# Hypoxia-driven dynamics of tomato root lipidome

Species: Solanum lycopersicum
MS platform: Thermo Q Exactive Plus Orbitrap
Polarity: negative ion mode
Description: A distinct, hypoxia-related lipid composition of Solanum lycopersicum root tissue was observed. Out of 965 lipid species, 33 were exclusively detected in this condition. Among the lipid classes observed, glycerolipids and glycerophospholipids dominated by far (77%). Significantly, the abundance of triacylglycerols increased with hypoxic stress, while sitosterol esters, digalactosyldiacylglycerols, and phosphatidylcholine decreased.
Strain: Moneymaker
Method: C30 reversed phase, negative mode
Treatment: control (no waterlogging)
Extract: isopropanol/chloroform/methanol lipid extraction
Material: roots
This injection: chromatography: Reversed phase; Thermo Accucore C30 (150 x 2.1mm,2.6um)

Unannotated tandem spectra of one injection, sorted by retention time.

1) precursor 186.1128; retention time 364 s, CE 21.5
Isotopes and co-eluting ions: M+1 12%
> (92.0724 | 3)
> (125.0958 | 64)
> (142.0937 | 4)
> (142.8970 | 9)
> (158.8920 | 14)
> (186.1127 | 100)

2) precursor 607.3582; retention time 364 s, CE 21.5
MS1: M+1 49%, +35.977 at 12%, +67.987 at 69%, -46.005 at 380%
> (50.0114 | 8)
> (87.1008 | 9)
> (163.0329 | 100)
> (561.3523 | 34)

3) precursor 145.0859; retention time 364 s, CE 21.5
> (83.0486 | 2)
> (99.9244 | 7)
> (100.9322 | 65)
> (101.0598 | 3)
> (101.9323 | 7)
> (115.9194 | 100)
> (116.9194 | 11)
> (116.9272 | 4)
> (145.0855 | 2)

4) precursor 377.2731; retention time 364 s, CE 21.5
> (63.9300 | 2)
> (68.9773 | 2)
> (158.9946 | 3)
> (333.7876 | 3)
> (377.2730 | 100)

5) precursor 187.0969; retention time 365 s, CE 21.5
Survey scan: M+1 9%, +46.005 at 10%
> (59.0123 | 2)
> (99.9247 | 2)
> (113.9251 | 4)
> (115.9191 | 2)
> (125.0959 | 48)
> (126.0992 | 3)
> (142.8970 | 6)
> (143.0701 | 2)
> (143.1068 | 3)
> (143.8980 | 7)
> (158.8920 | 11)
> (159.8927 | 12)
> (169.0856 | 2)
> (187.0968 | 100)

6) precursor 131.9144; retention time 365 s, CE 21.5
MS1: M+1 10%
> (99.9244 | 8)
> (100.9321 | 6)
> (115.9194 | 100)

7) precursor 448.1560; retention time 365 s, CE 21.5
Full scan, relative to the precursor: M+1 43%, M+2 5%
> (99.9244 | 73)
> (100.9322 | 16)
> (115.9194 | 35)
> (117.9253 | 4)
> (144.9225 | 39)
> (200.0872 | 4)
> (396.6924 | 5)
> (403.1581 | 100)
> (403.2088 | 8)
> (404.1650 | 8)
> (442.7571 | 4)

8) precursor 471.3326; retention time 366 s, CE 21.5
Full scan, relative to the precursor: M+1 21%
> (97.0644 | 69)
> (159.0650 | 17)
> (215.0915 | 69)
> (233.1033 | 82)
> (253.8250 | 17)
> (255.2323 | 80)
> (355.7144 | 20)
> (418.8317 | 16)
> (427.1063 | 17)
> (458.7723 | 17)
> (471.3374 | 100)

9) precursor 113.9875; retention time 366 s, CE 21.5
> (68.9943 | 100)
> (69.9976 | 77)
> (89.9054 | 3)
> (97.9298 | 35)
> (104.8621 | 2)
> (113.9878 | 17)

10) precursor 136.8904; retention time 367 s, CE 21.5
> (93.0331 | 27)
> (136.8905 | 100)

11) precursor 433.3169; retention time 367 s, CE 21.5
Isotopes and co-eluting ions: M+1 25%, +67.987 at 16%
> (85.9381 | 74)
> (151.8097 | 71)
> (151.9505 | 65)
> (167.8284 | 77)
> (240.7359 | 74)
> (249.2521 | 79)
> (256.7928 | 73)
> (370.7005 | 100)
> (410.1157 | 77)

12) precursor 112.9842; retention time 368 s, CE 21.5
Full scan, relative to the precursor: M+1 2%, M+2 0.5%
> (68.9943 | 100)
> (112.9842 | 11)

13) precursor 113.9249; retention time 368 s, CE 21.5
> (67.9996 | 1)
> (68.9943 | 28)
> (69.9976 | 26)
> (97.9299 | 10)
> (113.9249 | 100)

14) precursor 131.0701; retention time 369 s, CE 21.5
> (70.9715 | 17)
> (85.0646 | 10)
> (87.0437 | 20)
> (97.9785 | 4)
> (98.9371 | 5)
> (99.9244 | 35)
> (113.9250 | 100)

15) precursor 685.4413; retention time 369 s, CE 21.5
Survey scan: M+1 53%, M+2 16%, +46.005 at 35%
> (163.0326 | 100)
> (685.4422 | 5)

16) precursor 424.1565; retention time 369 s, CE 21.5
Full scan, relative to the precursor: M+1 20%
> (53.0521 | 15)
> (72.0144 | 16)
> (74.1044 | 15)
> (91.0084 | 16)
> (99.9246 | 78)
> (110.9731 | 15)
> (115.9195 | 64)
> (134.9064 | 16)
> (143.0052 | 15)
> (144.9221 | 47)
> (202.8395 | 20)
> (357.8065 | 17)
> (379.1574 | 100)

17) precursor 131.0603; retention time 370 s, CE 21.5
> (71.0025 | 15)
> (85.0646 | 8)
> (87.0435 | 18)
> (99.9246 | 23)
> (113.9249 | 60)
> (131.0604 | 100)

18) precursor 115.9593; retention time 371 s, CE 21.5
> (99.9243 | 100)

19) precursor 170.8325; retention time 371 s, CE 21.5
> (53.9186 | 6)
> (71.0683 | 30)
> (109.0644 | 13)
> (125.0592 | 6)
> (127.0753 | 81)
> (127.1116 | 15)
> (140.9279 | 7)
> (170.8323 | 100)

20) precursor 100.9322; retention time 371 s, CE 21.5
> (99.9244 | 30)
> (100.9021 | 1)
> (100.9246 | 29)
> (100.9321 | 100)

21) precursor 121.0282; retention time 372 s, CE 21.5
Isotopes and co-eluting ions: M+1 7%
> (94.0285 | 7)
> (121.0282 | 100)

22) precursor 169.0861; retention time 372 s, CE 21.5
> (71.0486 | 7)
> (83.0489 | 4)
> (97.0646 | 6)
> (125.0595 | 8)
> (125.0959 | 100)
> (153.8671 | 4)
> (169.0862 | 38)

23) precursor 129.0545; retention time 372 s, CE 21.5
> (63.9237 | 27)
> (84.9836 | 35)
> (85.0281 | 93)
> (99.9243 | 100)
> (101.0230 | 27)
> (129.0541 | 56)

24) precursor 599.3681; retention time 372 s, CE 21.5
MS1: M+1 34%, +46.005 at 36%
> (70.9167 | 6)
> (112.9846 | 2)
> (158.9745 | 2)
> (163.0325 | 100)

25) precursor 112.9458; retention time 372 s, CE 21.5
> (68.9943 | 100)

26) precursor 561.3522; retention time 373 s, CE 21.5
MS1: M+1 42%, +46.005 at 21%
> (163.0325 | 100)
> (561.3514 | 10)

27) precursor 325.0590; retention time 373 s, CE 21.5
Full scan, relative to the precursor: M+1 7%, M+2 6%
> (63.9282 | 1)
> (162.0246 | 31)
> (163.0327 | 14)
> (175.8648 | 2)
> (250.8193 | 1)
> (260.9206 | 1)
> (279.2341 | 3)
> (291.7728 | 1)
> (325.0589 | 100)

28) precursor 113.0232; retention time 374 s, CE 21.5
> (68.9943 | 100)

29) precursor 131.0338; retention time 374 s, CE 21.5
> (54.9385 | 4)
> (85.0645 | 12)
> (87.0439 | 22)
> (98.9377 | 5)
> (99.9244 | 31)
> (113.9249 | 100)
> (131.0343 | 17)

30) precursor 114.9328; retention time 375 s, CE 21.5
> (68.9942 | 13)
> (71.0486 | 2)
> (97.9302 | 8)
> (99.9244 | 79)
> (114.9327 | 100)

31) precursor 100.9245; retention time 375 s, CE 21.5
> (99.9243 | 38)
> (100.8981 | 1)
> (100.9246 | 36)
> (100.9321 | 100)
> (100.9626 | 1)
> (101.0229 | 1)

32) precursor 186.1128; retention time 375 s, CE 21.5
> (58.9451 | 2)
> (60.9814 | 3)
> (85.0280 | 3)
> (125.0958 | 68)
> (127.8876 | 3)
> (142.0940 | 4)
> (142.8972 | 8)
> (158.8924 | 15)
> (186.1126 | 100)

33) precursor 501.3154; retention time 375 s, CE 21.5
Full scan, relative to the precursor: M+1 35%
> (112.9840 | 5)
> (131.0600 | 2)
> (163.0322 | 9)
> (260.9689 | 1)
> (271.9220 | 1)
> (337.0592 | 2)
> (459.2893 | 2)
> (481.2755 | 2)
> (501.3138 | 100)

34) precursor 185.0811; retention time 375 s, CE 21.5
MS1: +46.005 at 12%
> (97.0641 | 9)
> (99.9249 | 8)
> (110.9391 | 8)
> (125.0958 | 18)
> (127.8889 | 7)
> (131.9099 | 9)
> (140.8670 | 15)
> (140.8988 | 58)
> (141.0536 | 9)
> (141.0910 | 100)
> (155.0309 | 8)
> (156.8938 | 81)
> (185.0814 | 72)

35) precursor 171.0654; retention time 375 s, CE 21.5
> (59.0120 | 6)
> (98.1258 | 7)
> (115.9193 | 7)
> (127.0752 | 100)
> (127.1115 | 13)
> (153.0902 | 9)
> (171.0650 | 31)

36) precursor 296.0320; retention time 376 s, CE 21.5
> (53.0011 | 3)
> (98.8861 | 3)
> (103.0782 | 3)
> (140.1662 | 5)
> (184.9089 | 3)
> (296.0322 | 100)

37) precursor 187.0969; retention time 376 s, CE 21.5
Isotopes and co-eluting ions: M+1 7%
> (71.9923 | 1)
> (98.9376 | 2)
> (99.9245 | 3)
> (113.9248 | 5)
> (115.9196 | 2)
> (116.9275 | 3)
> (125.0582 | 2)
> (125.0958 | 49)
> (126.0995 | 3)
> (142.8969 | 7)
> (143.0706 | 2)
> (143.8979 | 7)
> (158.8918 | 9)
> (159.8929 | 13)
> (169.0864 | 3)
> (187.0968 | 100)

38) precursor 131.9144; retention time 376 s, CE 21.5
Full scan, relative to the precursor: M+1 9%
> (99.9243 | 7)
> (100.9322 | 6)
> (115.9194 | 100)

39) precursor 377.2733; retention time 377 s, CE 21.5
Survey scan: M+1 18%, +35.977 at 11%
> (147.8708 | 1)
> (184.9688 | 1)
> (266.7609 | 1)
> (275.8320 | 1)
> (281.1419 | 2)
> (371.3312 | 1)
> (377.2731 | 100)

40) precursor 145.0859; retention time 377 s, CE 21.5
> (99.9246 | 7)
> (100.9322 | 67)
> (101.0595 | 2)
> (101.9321 | 7)
> (115.9194 | 100)
> (116.9194 | 11)
> (116.9273 | 6)

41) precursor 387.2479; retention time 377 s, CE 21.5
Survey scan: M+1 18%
> (72.9445 | 3)
> (134.0649 | 3)
> (162.0244 | 4)
> (163.0325 | 50)
> (215.1700 | 4)
> (228.2075 | 4)
> (269.9589 | 3)
> (359.2529 | 19)
> (387.2481 | 100)

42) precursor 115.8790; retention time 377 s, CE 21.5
> (99.9243 | 100)

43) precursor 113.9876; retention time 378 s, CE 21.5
> (59.0486 | 3)
> (68.9942 | 100)
> (69.9976 | 80)
> (73.9541 | 3)
> (90.8946 | 3)
> (97.9299 | 43)
> (113.9874 | 21)

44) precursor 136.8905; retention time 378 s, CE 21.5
> (59.0005 | 2)
> (93.0331 | 22)
> (136.8905 | 100)

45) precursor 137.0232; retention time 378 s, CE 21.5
> (73.8783 | 12)
> (93.0332 | 100)
> (137.0235 | 86)

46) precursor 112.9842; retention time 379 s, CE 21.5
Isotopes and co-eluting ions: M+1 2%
> (68.9943 | 100)
> (112.9843 | 9)

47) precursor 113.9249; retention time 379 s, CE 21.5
> (68.9942 | 29)
> (69.9976 | 22)
> (97.9298 | 10)
> (106.0306 | 1)
> (113.9249 | 100)

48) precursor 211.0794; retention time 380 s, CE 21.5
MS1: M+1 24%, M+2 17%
> (61.9169 | 2)
> (69.9149 | 24)
> (110.9703 | 2)
> (116.9285 | 12)
> (167.1071 | 11)
> (178.8576 | 5)
> (179.8586 | 5)
> (195.8521 | 2)
> (195.9514 | 2)
> (211.0793 | 100)

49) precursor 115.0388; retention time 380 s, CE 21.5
> (68.9942 | 9)
> (71.0485 | 2)
> (97.9297 | 8)
> (99.9243 | 100)

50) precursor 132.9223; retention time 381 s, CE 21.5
> (100.9322 | 9)
> (115.9194 | 100)
> (116.9195 | 4)
> (132.9222 | 19)

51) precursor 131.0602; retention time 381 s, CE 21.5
> (69.9032 | 3)
> (83.8671 | 3)
> (85.0645 | 6)
> (87.0436 | 16)
> (99.9244 | 20)
> (113.9249 | 54)
> (131.0604 | 100)

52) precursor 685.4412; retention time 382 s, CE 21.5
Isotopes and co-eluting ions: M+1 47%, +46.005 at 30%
> (163.0325 | 100)
> (685.4423 | 7)

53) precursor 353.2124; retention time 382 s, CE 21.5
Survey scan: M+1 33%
> (50.9735 | 4)
> (85.9177 | 4)
> (167.1795 | 3)
> (327.7216 | 4)
> (353.2121 | 100)

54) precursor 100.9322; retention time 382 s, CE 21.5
> (99.9244 | 31)
> (100.9016 | 1)
> (100.9246 | 30)
> (100.9322 | 100)
> (100.9662 | 1)

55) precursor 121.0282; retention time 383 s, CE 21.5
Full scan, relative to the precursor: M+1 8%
> (68.9446 | 2)
> (94.0285 | 6)
> (121.0282 | 100)

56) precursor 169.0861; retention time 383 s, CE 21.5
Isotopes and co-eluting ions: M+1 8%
> (71.0487 | 7)
> (87.9834 | 4)
> (95.0489 | 5)
> (97.0641 | 4)
> (125.0593 | 9)
> (125.0959 | 100)
> (126.0997 | 5)
> (169.0858 | 42)

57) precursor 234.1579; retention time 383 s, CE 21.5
> (70.9378 | 4)
> (127.0139 | 4)
> (184.2160 | 4)
> (234.1577 | 100)

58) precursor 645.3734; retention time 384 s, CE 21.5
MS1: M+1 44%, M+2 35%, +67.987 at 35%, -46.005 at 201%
> (112.9841 | 41)
> (115.9192 | 33)
> (158.9740 | 44)
> (163.0331 | 100)
> (201.7655 | 19)
> (469.2573 | 21)
> (637.8299 | 20)
> (645.3690 | 30)

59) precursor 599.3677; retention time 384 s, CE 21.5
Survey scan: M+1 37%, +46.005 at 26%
> (163.0325 | 100)
> (599.3745 | 3)

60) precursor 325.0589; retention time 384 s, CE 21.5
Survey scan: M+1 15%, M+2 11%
> (62.0272 | 1)
> (162.0246 | 29)
> (163.0326 | 14)
> (178.1959 | 1)
> (188.1781 | 1)
> (210.9724 | 1)
> (279.2324 | 3)
> (325.0589 | 100)

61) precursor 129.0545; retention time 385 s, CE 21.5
> (59.0236 | 23)
> (84.9838 | 31)
> (85.0280 | 100)
> (99.9244 | 93)
> (101.0228 | 48)
> (129.0543 | 55)

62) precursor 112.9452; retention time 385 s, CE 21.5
> (68.9943 | 100)

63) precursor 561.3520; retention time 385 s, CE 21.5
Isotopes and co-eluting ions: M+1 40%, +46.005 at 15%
> (163.0325 | 100)
> (561.3511 | 8)

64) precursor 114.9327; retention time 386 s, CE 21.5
> (68.9943 | 13)
> (71.0487 | 2)
> (97.9301 | 7)
> (99.9243 | 82)
> (114.9327 | 100)

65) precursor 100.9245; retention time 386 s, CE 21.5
> (83.9293 | 2)
> (100.9246 | 100)

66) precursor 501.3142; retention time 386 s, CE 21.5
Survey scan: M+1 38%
> (112.9842 | 3)
> (163.0323 | 2)
> (337.0614 | 1)
> (455.3522 | 1)
> (501.3141 | 100)

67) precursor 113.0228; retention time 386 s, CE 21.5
> (68.9942 | 100)

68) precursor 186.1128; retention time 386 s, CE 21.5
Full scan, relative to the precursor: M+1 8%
> (59.0121 | 3)
> (125.0959 | 56)
> (142.8972 | 6)
> (143.1067 | 3)
> (158.8919 | 11)
> (164.1548 | 3)
> (186.1126 | 100)

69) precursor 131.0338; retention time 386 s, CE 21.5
> (59.0122 | 7)
> (85.0644 | 15)
> (87.0437 | 24)
> (99.9245 | 34)
> (113.9249 | 100)
> (131.0340 | 10)

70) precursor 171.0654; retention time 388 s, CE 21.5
> (58.0257 | 7)
> (59.0122 | 8)
> (64.0488 | 7)
> (109.0641 | 10)
> (127.0751 | 100)
> (127.1112 | 12)
> (164.9569 | 8)
> (171.0656 | 36)

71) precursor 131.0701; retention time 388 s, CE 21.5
> (85.0647 | 12)
> (87.0437 | 50)
> (98.9379 | 8)
> (99.9246 | 51)
> (113.9250 | 100)

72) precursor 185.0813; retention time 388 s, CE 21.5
> (51.0605 | 8)
> (97.0641 | 11)
> (99.9236 | 8)
> (123.0798 | 7)
> (125.0956 | 17)
> (127.8887 | 7)
> (139.8884 | 7)
> (140.8668 | 9)
> (140.8990 | 56)
> (141.0910 | 100)
> (156.8936 | 64)
> (185.0810 | 89)

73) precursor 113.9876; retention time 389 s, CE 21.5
> (54.9236 | 3)
> (68.9942 | 100)
> (69.9976 | 83)
> (70.0282 | 3)
> (97.9298 | 34)
> (113.9875 | 18)

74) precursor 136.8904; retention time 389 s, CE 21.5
> (84.9029 | 1)
> (90.0938 | 1)
> (93.0331 | 10)
> (118.1560 | 1)
> (136.8905 | 100)
